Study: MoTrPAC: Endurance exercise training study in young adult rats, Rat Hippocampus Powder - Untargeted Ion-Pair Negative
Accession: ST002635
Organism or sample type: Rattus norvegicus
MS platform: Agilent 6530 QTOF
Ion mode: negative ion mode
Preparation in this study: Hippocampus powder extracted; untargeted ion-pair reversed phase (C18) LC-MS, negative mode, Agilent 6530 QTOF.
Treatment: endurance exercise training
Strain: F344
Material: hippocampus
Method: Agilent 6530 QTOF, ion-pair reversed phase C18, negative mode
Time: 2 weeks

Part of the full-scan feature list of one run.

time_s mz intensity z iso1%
891 790.481 7.9e3 1 46
891 653.299 7.5e3 1 44
891 658.419 5.6e3 1 41
892 500.279 4.1e4 1 29
892 743.479 3.4e4 1 39
892 699.453 2.2e4 1 32
892 59.015 1.6e4 - -
892 557.385 1.0e4 1 43
892 585.256 9.5e3 1 33
892 655.427 9.0e3 - -
892 690.298 5.7e3 - -
893 495.139 5.9e3 1 32
895 124.983 1.4e4 - -
895 972.370 1.0e4 1 48
895 578.333 6.7e3 - -
895 694.234 5.9e3 - -
897 524.278 8.4e4 1 31
897 626.347 2.0e4 1 37
897 629.321 1.8e4 1 34
897 609.256 1.6e4 1 38
898 606.281 1.0e4 1 27
900 602.347 4.2e4 1 33
900 605.321 4.1e4 1 32
900 571.289 2.1e4 - -
901 718.417 2.0e4 1 38
901 522.284 1.3e4 1 27
903 509.289 5.5e4 1 25
903 1184.700 1.0e4 1 60
903 603.403 1.0e4 1 41
903 1140.675 8.6e3 1 55
903 572.302 8.2e3 1 29
903 581.321 7.4e3 1 24
903 594.268 7.3e3 1 35
903 578.346 5.8e3 1 34
904 339.200 5.3e4 1 22
904 424.178 6.6e3 1 32
905 483.274 1.3e4 1 28
905 598.309 6.4e3 - -
908 697.266 1.2e4 - -
908 808.534 6.4e3 - -
909 557.278 9.1e4 1 29
909 554.304 7.1e4 1 29
909 982.916 2.0e4 1 18
909 146.955 1.8e4 - -
909 642.249 1.3e4 1 34
909 522.244 1.2e4 1 33
909 979.941 1.0e4 1 17
909 727.220 1.0e4 1 25
909 812.191 9.4e3 1 32
909 639.275 7.4e3 1 37
909 636.301 6.8e3 - -
909 897.162 6.1e3 1 35
909 1052.568 5.8e3 1 59
910 510.253 1.0e4 - -
914 524.319 1.0e4 - -
914 546.304 6.1e3 1 24
915 583.337 8.0e4 1 32
915 544.328 1.3e4 1 31
915 668.315 1.1e4 1 36
915 255.234 8.5e3 1 22
915 753.292 8.1e3 1 31
915 838.270 6.6e3 1 37
915 665.341 6.0e3 - -
916 580.362 6.3e4 1 36
916 662.365 6.5e3 - -
917 528.310 1.1e4 1 34
917 537.256 5.9e3 1 22
917 1004.337 5.7e3 1 36
918 452.279 2.9e4 1 23
918 1078.664 1.4e4 1 56
918 982.208 6.0e3 1 36
919 636.349 2.6e4 1 34
919 437.291 2.2e4 1 29
919 1049.678 1.6e4 1 49
919 227.202 1.6e4 1 17
919 722.534 1.6e4 1 53
919 480.309 7.4e3 - -
919 1075.681 5.9e3 1 60
919 605.479 5.7e3 1 40
920 554.347 3.0e5 1 29
920 557.321 2.7e5 1 29
920 1052.653 4.3e4 1 55
920 146.966 2.8e4 - -
920 642.298 2.6e4 1 29
920 639.324 2.1e4 1 33
920 1137.630 1.7e4 1 54
920 1034.611 1.1e4 1 53
920 1031.636 7.6e3 1 66
921 812.253 1.4e4 1 34
921 990.585 1.2e4 1 50
921 727.276 1.1e4 1 30
921 987.610 9.7e3 1 64
921 897.231 8.9e3 1 28
921 991.634 6.1e3 1 59
922 899.558 1.5e4 1 46
922 946.560 1.5e4 - -
922 947.607 1.2e4 1 53
922 943.584 1.2e4 1 56
922 321.211 9.0e3 1 25
922 281.248 7.6e3 1 17
922 994.617 7.4e3 1 55
923 855.532 1.3e4 1 56
923 902.533 1.3e4 1 44
923 811.505 1.2e4 1 40
923 950.590 8.8e3 1 55
923 858.508 8.4e3 1 44
923 550.334 7.5e3 1 31
924 478.294 3.1e4 1 29
924 903.586 1.2e4 1 48
924 59.015 9.7e3 - -
924 906.565 9.0e3 1 50
924 563.271 7.6e3 1 25
925 421.292 3.9e4 1 27
925 815.537 1.6e4 1 43
925 859.562 1.6e4 1 39
925 662.365 8.6e3 1 37
925 665.341 8.0e3 1 50
925 862.539 7.6e3 - -
925 767.480 6.7e3 1 51
926 583.337 1.0e5 1 30
926 580.362 8.4e4 1 35
926 771.511 1.1e4 1 42
926 838.269 7.7e3 1 42
926 1104.684 6.7e3 1 49
927 668.315 1.5e4 1 28
927 753.291 7.9e3 - -
927 923.247 5.6e3 1 35
928 848.580 1.1e4 1 53
928 727.484 6.3e3 1 47
928 822.569 6.2e3 1 49
929 327.233 6.3e4 1 26
929 412.211 1.5e4 1 27
929 409.236 1.3e4 1 24
931 599.320 4.7e4 1 33
931 684.298 6.8e3 1 35
932 640.347 7.0e3 1 34
933 447.308 2.4e4 1 26
933 436.283 1.8e4 - -
933 653.455 6.5e3 1 52
934 473.283 5.8e4 1 32
934 824.583 1.1e4 - -
934 798.565 1.1e4 1 41
934 737.487 8.5e3 1 42
935 303.234 6.2e5 1 23
935 629.455 1.3e5 1 43
935 388.211 9.2e4 1 23
935 607.473 7.9e4 1 41
935 385.236 4.9e4 1 27
935 714.433 1.6e4 1 50
935 467.239 1.3e4 1 24
935 711.459 1.3e4 1 49
935 955.677 1.2e4 1 83
935 473.189 8.3e3 1 31
935 552.216 5.7e3 1 26
936 470.214 1.3e4 1 30
937 524.300 1.5e4 1 35
939 601.417 8.3e3 1 32
939 788.521 6.9e3 1 55
940 462.299 1.2e5 1 25
940 547.276 2.8e4 1 30
940 632.255 1.4e4 1 28
940 544.301 1.1e4 1 30
940 717.231 1.1e4 1 34
940 605.455 7.0e3 1 38
940 887.186 6.6e3 1 28
941 279.233 1.4e4 1 21
942 802.209 8.1e3 1 36
947 543.342 6.5e3 - -
948 582.377 1.2e4 - -
948 586.356 7.6e3 - -
951 59.014 6.7e3 - -
953 826.786 5.8e3 - -
953 1166.697 5.6e3 - -
954 996.741 5.9e3 - -
954 1081.718 5.8e3 - -
957 650.264 7.0e3 1 25
957 820.220 5.7e3 1 30
958 480.310 5.6e4 1 27
958 565.287 1.5e4 1 23
958 735.242 7.6e3 1 28
959 1062.642 5.8e3 1 56
960 664.381 1.1e4 1 30
960 1018.617 6.6e3 1 68
961 585.353 1.6e5 1 28
961 582.378 1.0e5 1 31
961 982.991 6.7e4 1 21
961 980.016 5.2e4 1 23
961 670.330 2.1e4 1 37
961 1108.715 1.1e4 1 58
961 1010.239 9.4e3 1 35
961 1193.693 6.4e3 - -
962 840.285 1.7e4 1 40
962 755.307 1.1e4 1 38
962 1095.217 7.6e3 - -
962 974.591 6.3e3 1 52
962 971.616 5.9e3 1 45
963 778.597 3.4e4 1 43
963 925.262 1.3e4 1 38
963 667.356 1.0e4 1 32
963 930.564 5.7e3 - -
